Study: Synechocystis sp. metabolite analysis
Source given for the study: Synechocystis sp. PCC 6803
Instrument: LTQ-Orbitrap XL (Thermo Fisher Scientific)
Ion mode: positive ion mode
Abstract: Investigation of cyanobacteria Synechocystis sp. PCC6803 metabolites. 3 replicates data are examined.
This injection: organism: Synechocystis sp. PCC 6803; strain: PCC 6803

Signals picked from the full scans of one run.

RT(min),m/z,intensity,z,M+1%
35.56,552.856,3.4e4,-,-
35.59,1216.121,6.9e4,-,-
35.59,840.388,5.1e4,-,-
35.59,699.227,4.4e4,-,-
35.59,664.305,3.0e4,-,-
35.70,847.377,1.6e5,2,76
35.70,562.343,1.3e5,-,-
35.70,839.427,9.1e4,-,-
35.70,1621.159,8.9e4,-,-
35.70,587.637,6.6e4,-,-
35.70,878.942,5.8e4,-,-
35.70,554.927,5.3e4,-,-
35.70,810.499,4.9e4,-,-
35.70,810.306,4.5e4,-,-
35.70,608.273,4.0e4,-,-
35.70,1120.201,3.9e4,3,188
35.70,1106.194,3.5e4,-,-
35.70,810.512,3.3e4,-,-
35.70,1227.084,3.0e4,-,-
35.74,552.355,1.9e5,-,-
35.74,874.946,1.6e5,-,-
35.74,615.404,1.2e5,-,-
35.74,549.270,1.2e5,-,-
35.74,415.950,1.1e5,-,-
35.74,959.394,9.0e4,-,-
35.74,1082.221,8.8e4,-,-
35.74,1088.880,8.0e4,-,-
35.74,831.335,7.2e4,-,-
35.74,1283.310,7.2e4,-,-
35.74,1125.855,7.2e4,-,-
35.74,810.364,7.1e4,-,-
35.74,1112.875,7.0e4,3,190
35.74,1452.813,6.3e4,1,49
35.74,848.877,6.0e4,2,51
35.74,310.006,5.8e4,-,-
35.74,309.989,5.8e4,-,-
35.74,1215.371,5.5e4,-,-
35.74,932.384,5.3e4,2,87
35.74,1105.526,5.2e4,-,-
35.74,563.837,5.2e4,-,-
35.74,879.377,5.0e4,-,-
35.74,613.320,5.0e4,-,-
35.74,679.816,4.7e4,-,-
35.74,609.230,4.4e4,-,-
35.74,1004.946,4.3e4,-,-
35.74,1099.869,4.2e4,3,154
35.74,312.003,4.2e4,-,-
35.74,871.887,4.2e4,-,-
35.74,609.243,4.2e4,-,-
35.74,378.024,4.1e4,-,-
35.74,839.928,4.1e4,-,-
35.74,1163.537,4.1e4,-,-
35.74,609.314,4.0e4,-,-
35.74,353.116,3.5e4,-,-
35.74,642.274,3.5e4,-,-
35.74,851.386,3.5e4,-,-
35.74,921.494,3.4e4,-,-
35.74,782.406,3.3e4,-,-
35.74,867.436,3.3e4,-,-
35.74,594.295,3.1e4,-,-
35.74,1893.070,3.0e4,-,-
35.74,831.904,3.0e4,-,-
35.74,1117.058,3.0e4,-,-
35.74,412.205,3.0e4,-,-
35.74,1133.542,2.9e4,-,-
35.77,810.943,1.3e5,-,-
35.77,352.124,4.4e4,-,-
35.77,307.994,4.0e4,-,-
35.77,811.893,3.4e4,-,-
35.81,378.049,3.1e4,-,-
35.84,810.491,6.3e4,-,-
35.84,915.835,4.4e4,-,-
35.84,609.327,4.1e4,-,-
35.84,1912.105,3.6e4,-,-
35.84,610.266,3.4e4,-,-
35.84,811.027,3.0e4,-,-
35.88,840.888,3.5e4,-,-
35.92,839.388,6.6e4,-,-
35.92,535.938,5.4e4,-,-
35.96,541.949,1.4e5,-,-
35.96,1197.256,7.0e4,-,-
35.96,810.966,5.1e4,2,69
35.96,545.944,4.8e4,-,-
35.96,810.828,4.3e4,-,-
35.96,940.874,3.7e4,-,-
35.96,327.179,3.6e4,-,-
36.00,609.249,3.7e4,-,-
36.11,307.992,4.9e4,-,-
36.11,591.307,4.2e4,-,-
36.11,1123.621,4.0e4,-,-
36.11,801.900,3.8e4,-,-
36.11,1175.029,3.1e4,2,75
36.11,810.318,3.0e4,-,-
36.14,1164.038,6.3e4,-,-
36.14,546.278,3.9e4,-,-
36.14,1209.906,3.3e4,-,-
36.14,875.949,3.0e4,-,-
36.14,635.296,3.0e4,-,-
36.14,1105.861,2.9e4,-,-
36.25,810.443,1.8e5,-,-
36.25,810.373,1.2e5,-,-
36.25,609.262,9.3e4,-,-
36.25,811.955,3.4e4,-,-
36.25,758.060,3.3e4,-,-
36.29,810.864,4.9e4,-,-
36.33,1092.544,3.1e4,1,83
36.36,1123.620,4.5e4,1,60
36.36,810.517,3.4e4,2,73
36.40,810.381,1.8e5,2,77
36.40,1197.255,8.5e4,-,-
36.40,563.339,7.5e4,-,-
36.40,310.004,6.9e4,-,-
36.40,810.354,6.7e4,-,-
36.40,810.989,6.2e4,-,-
36.40,810.341,5.9e4,-,-
36.40,608.272,5.8e4,-,-
36.40,1123.721,5.7e4,1,68
36.40,308.007,5.7e4,-,-
36.40,881.883,5.1e4,-,-
36.40,1105.707,4.4e4,-,-
36.40,1006.951,3.5e4,-,-
36.40,742.698,3.5e4,-,-
36.59,308.009,5.3e4,-,-
36.59,563.339,5.2e4,-,-
36.59,610.309,3.2e4,-,-
36.59,1123.633,3.2e4,-,-
36.63,809.409,8.0e4,-,-
36.63,833.900,3.8e4,-,-
36.69,867.938,3.2e4,-,-
36.72,554.599,7.5e4,1,47
36.72,312.003,5.5e4,-,-
36.72,667.239,4.0e4,-,-
36.72,564.625,3.7e4,-,-
36.72,801.902,3.2e4,-,-
36.72,609.318,3.0e4,-,-
36.77,1620.491,1.4e5,-,-
36.77,870.389,1.4e5,-,-
36.77,816.408,1.2e5,-,-
36.77,846.435,1.2e5,-,-
36.77,878.374,1.1e5,2,79
36.77,839.890,9.5e4,-,-
36.77,1196.922,9.4e4,-,-
36.77,848.377,8.9e4,-,-
36.77,1621.159,8.9e4,-,-
36.77,411.954,8.4e4,-,-
36.77,587.638,7.7e4,-,-
36.77,1125.857,6.9e4,-,-
36.77,810.360,6.6e4,2,84
36.77,1256.532,6.4e4,-,-
36.77,830.892,6.3e4,-,-
36.77,1226.582,6.3e4,-,-
36.77,1126.189,5.9e4,-,-
36.77,1121.202,5.8e4,-,-
36.77,307.992,5.7e4,-,-
36.77,811.382,5.6e4,-,-
36.77,626.279,5.5e4,-,-
36.77,1093.201,5.4e4,-,-
36.77,802.903,5.3e4,1,49
36.77,810.847,5.2e4,2,55
36.77,1447.113,5.1e4,-,-
36.77,583.633,4.4e4,-,-
36.77,235.175,4.4e4,-,-
36.77,380.042,4.4e4,-,-
36.77,559.619,4.3e4,-,-
36.77,1106.193,4.2e4,-,-
36.77,758.394,4.1e4,-,-
36.77,1282.976,4.1e4,-,-
36.77,307.988,4.0e4,-,-
36.77,198.764,3.9e4,-,-
36.77,1114.208,3.9e4,-,-
36.77,609.327,3.9e4,-,-
36.77,809.911,3.7e4,-,-
36.77,810.800,3.5e4,-,-
36.77,1087.681,3.5e4,-,-
36.77,1623.830,3.3e4,-,-
36.77,1653.816,3.2e4,-,-
36.77,258.166,3.2e4,-,-
36.77,594.629,3.2e4,-,-
36.77,811.361,3.2e4,-,-
36.77,743.033,3.0e4,3,79
36.77,782.377,3.0e4,-,-
36.80,1112.875,7.0e4,-,-
36.80,535.938,5.9e4,3,68
36.80,609.310,5.7e4,-,-
36.80,608.274,4.5e4,-,-
36.80,810.989,4.4e4,-,-
36.80,593.241,3.5e4,-,-
36.80,591.641,3.5e4,-,-
36.80,669.631,3.1e4,-,-
36.80,1120.200,3.1e4,-,-
36.95,810.469,5.5e4,2,101
36.95,351.114,4.8e4,-,-
36.95,324.228,4.0e4,-,-
36.95,810.323,3.5e4,-,-
37.02,1124.637,3.0e4,-,-
37.17,810.442,1.5e5,1,27
37.17,823.410,8.4e4,-,-
37.17,310.007,7.9e4,-,-
37.17,563.340,7.9e4,-,-
37.17,535.940,6.6e4,3,49
37.17,742.698,4.5e4,-,-
37.17,810.500,3.8e4,3,145
37.17,1137.036,3.8e4,-,-
37.17,1215.370,3.7e4,2,123
37.17,1204.915,3.7e4,-,-
37.17,1620.576,3.5e4,-,-
37.17,307.983,3.1e4,-,-
37.17,811.488,3.1e4,-,-
37.17,412.205,3.1e4,-,-
37.17,572.579,3.0e4,-,-
37.29,810.452,1.2e5,-,-
37.29,609.255,6.0e4,-,-
37.29,309.989,5.4e4,-,-
37.33,810.381,1.3e5,-,-
37.33,310.005,9.4e4,-,-
37.33,1911.604,6.2e4,-,-
37.33,810.473,5.0e4,2,97
37.33,1088.880,4.8e4,-,-
37.41,312.004,4.8e4,-,-
37.41,881.883,3.9e4,-,-
37.45,1209.570,3.3e4,-,-
37.49,562.344,9.1e4,-,-
37.49,415.950,7.6e4,-,-
37.50,810.462,7.3e4,-,-
37.50,308.011,3.6e4,-,-
37.54,1283.978,5.8e4,-,-
37.54,564.291,4.2e4,-,-
37.54,608.272,4.1e4,-,-
37.54,1111.669,4.0e4,-,-
37.54,788.911,3.3e4,-,-
37.54,1291.638,3.1e4,-,-
37.54,817.422,3.0e4,-,-
37.54,889.393,3.0e4,-,-
37.54,778.475,2.9e4,-,-
37.58,810.888,7.7e4,1,28
37.65,810.966,5.5e4,2,52
37.65,1196.588,4.0e4,-,-
37.65,831.404,4.0e4,-,-
37.65,412.204,3.7e4,-,-
37.65,743.032,3.1e4,-,-
37.65,572.913,2.9e4,-,-
37.69,312.002,3.7e4,-,-
37.73,810.440,2.0e5,-,-
37.73,307.995,1.1e5,1,26
37.73,308.008,9.7e4,-,-
37.73,310.007,9.2e4,-,-
37.73,1123.720,7.4e4,1,68
37.73,610.267,5.0e4,-,-
37.73,610.306,4.6e4,-,-
37.73,810.988,4.2e4,2,56
37.73,609.230,4.1e4,-,-
37.73,826.410,3.9e4,-,-
37.73,540.629,3.5e4,-,-
37.73,1120.730,3.0e4,-,-
37.73,350.126,3.0e4,-,-
37.88,810.321,3.1e4,-,-
38.11,308.012,3.9e4,-,-
38.18,810.441,1.8e5,2,85
38.18,810.378,1.5e5,2,93
38.18,310.005,8.9e4,-,-
38.18,307.992,8.7e4,-,-
38.18,411.954,8.4e4,-,-
38.18,533.766,7.8e4,-,-
38.18,309.989,7.5e4,-,-
38.18,415.949,7.3e4,-,-
38.18,1123.618,6.4e4,-,-
38.18,811.456,5.6e4,-,-
38.18,810.843,5.1e4,-,-
38.18,235.185,4.8e4,-,-
38.18,235.175,4.7e4,-,-
38.18,810.989,4.3e4,-,-
38.18,1291.306,4.3e4,-,-
38.18,555.267,3.9e4,-,-
38.18,609.330,3.8e4,-,-
38.18,609.236,3.8e4,-,-
38.18,813.424,3.5e4,-,-
38.18,932.383,3.5e4,2,131
38.18,921.160,3.4e4,-,-
38.18,781.904,3.4e4,-,-
38.18,758.060,3.4e4,-,-
38.18,1123.750,3.2e4,1,89
38.18,1491.294,3.1e4,-,-
38.18,1127.548,3.1e4,-,-
38.18,810.299,3.0e4,-,-
38.18,742.698,3.0e4,-,-
38.18,810.828,3.0e4,-,-
38.18,610.311,3.0e4,-,-
38.18,1653.480,2.9e4,-,-
38.26,810.355,5.0e4,2,105
38.26,1128.196,2.9e4,-,-
38.33,609.243,3.0e4,-,-
38.37,424.684,3.3e4,-,-
38.41,810.502,3.4e4,2,88
38.45,609.251,5.5e4,-,-
38.49,548.611,7.0e4,-,-
38.49,889.364,3.3e4,-,-
38.52,312.004,6.6e4,-,-
38.60,1124.631,3.2e4,-,-
38.64,1621.492,7.0e4,-,-
38.64,415.950,6.4e4,-,-
38.64,801.901,4.5e4,-,-
38.64,1713.983,4.3e4,-,-
38.64,503.906,3.7e4,-,-
38.64,1216.121,3.4e4,-,-
38.64,312.000,3.2e4,-,-
38.64,1144.031,3.1e4,-,-
38.64,889.393,3.0e4,-,-
38.71,810.484,4.9e4,-,-
38.71,410.941,4.3e4,-,-
38.71,743.032,3.8e4,-,-
38.82,995.955,6.3e4,-,-
38.82,554.926,5.1e4,-,-
38.82,1215.870,4.3e4,-,-
38.82,1100.869,4.2e4,-,-
38.82,889.865,3.9e4,-,-
38.82,1005.448,3.8e4,-,-
38.82,679.820,3.4e4,-,-
38.82,667.239,3.4e4,-,-
38.89,562.344,8.0e4,-,-
38.89,1123.720,5.6e4,-,-
38.89,235.176,4.9e4,-,-
38.89,878.943,4.5e4,-,-
38.89,1912.104,3.8e4,-,-
38.94,1113.543,4.7e4,-,-
38.94,1284.312,3.6e4,-,-
38.94,1641.805,3.6e4,-,-
38.94,310.995,3.3e4,-,-
38.94,554.591,3.1e4,-,-
38.94,811.367,3.1e4,-,-
38.94,1175.528,3.0e4,-,-
38.94,572.579,2.9e4,-,-
39.09,1124.637,3.0e4,-,-
39.12,1004.945,6.1e4,-,-
39.12,867.436,3.7e4,-,-
39.12,1290.637,3.6e4,-,-
39.12,821.153,3.2e4,-,-
39.12,608.272,2.9e4,-,-
39.16,1113.208,5.5e4,-,-
39.16,1911.605,4.2e4,1,95
39.16,932.885,3.1e4,-,-
39.28,411.192,3.1e4,-,-
39.32,1088.547,8.1e4,-,-
39.32,1204.915,4.6e4,-,-
39.32,892.874,4.1e4,-,-
39.32,810.325,3.3e4,2,142
39.32,810.524,3.3e4,-,-
39.32,1127.549,3.0e4,-,-
39.32,1197.923,2.9e4,-,-
39.35,811.379,7.7e4,-,-
39.35,840.390,4.6e4,2,51
39.35,886.385,4.4e4,-,-
39.35,810.990,4.3e4,-,-
39.35,308.998,4.0e4,-,-
39.35,743.033,3.8e4,-,-
39.35,564.626,3.3e4,-,-
39.35,1204.247,3.2e4,-,-
39.35,563.346,3.1e4,-,-
39.35,519.787,3.0e4,-,-
39.35,1112.874,3.0e4,-,-
39.39,810.345,5.3e4,-,-
39.39,810.489,5.0e4,3,93
39.39,554.599,4.3e4,-,-
39.39,609.327,3.6e4,-,-
39.39,811.000,3.2e4,-,-
39.47,572.579,3.1e4,-,-
39.50,309.986,4.3e4,-,-
39.54,810.379,1.7e5,2,89
39.54,810.440,1.6e5,2,93
39.54,609.256,1.1e5,1,31
39.54,310.004,9.2e4,-,-
39.54,309.989,7.2e4,-,-
39.54,307.992,6.5e4,-,-
39.54,235.175,4.5e4,-,-
39.54,235.185,4.2e4,-,-
39.54,610.302,4.0e4,-,-
39.54,540.594,3.3e4,3,73
39.54,811.881,3.1e4,-,-
39.58,562.344,1.2e5,-,-
39.58,816.408,9.3e4,-,-
39.58,802.902,5.6e4,-,-
39.58,1123.621,5.6e4,-,-
39.58,816.908,4.4e4,-,-
39.58,743.367,3.0e4,-,-
39.62,810.864,5.1e4,-,-
39.62,609.245,3.8e4,-,-
39.62,1088.880,3.3e4,-,-
39.69,1100.201,5.0e4,-,-
39.69,609.226,4.1e4,-,-
39.69,931.886,3.6e4,-,-
39.69,534.609,3.3e4,-,-
39.69,879.378,3.3e4,-,-
39.69,1125.856,3.1e4,-,-
39.69,1126.190,2.9e4,-,-
39.73,820.152,1.5e5,1,13
39.73,820.403,1.3e5,-,-
39.73,563.339,1.2e5,-,-
39.73,1621.159,1.0e5,-,-
39.73,816.658,7.7e4,-,-
39.73,415.949,6.7e4,-,-
39.73,1226.080,6.6e4,-,-
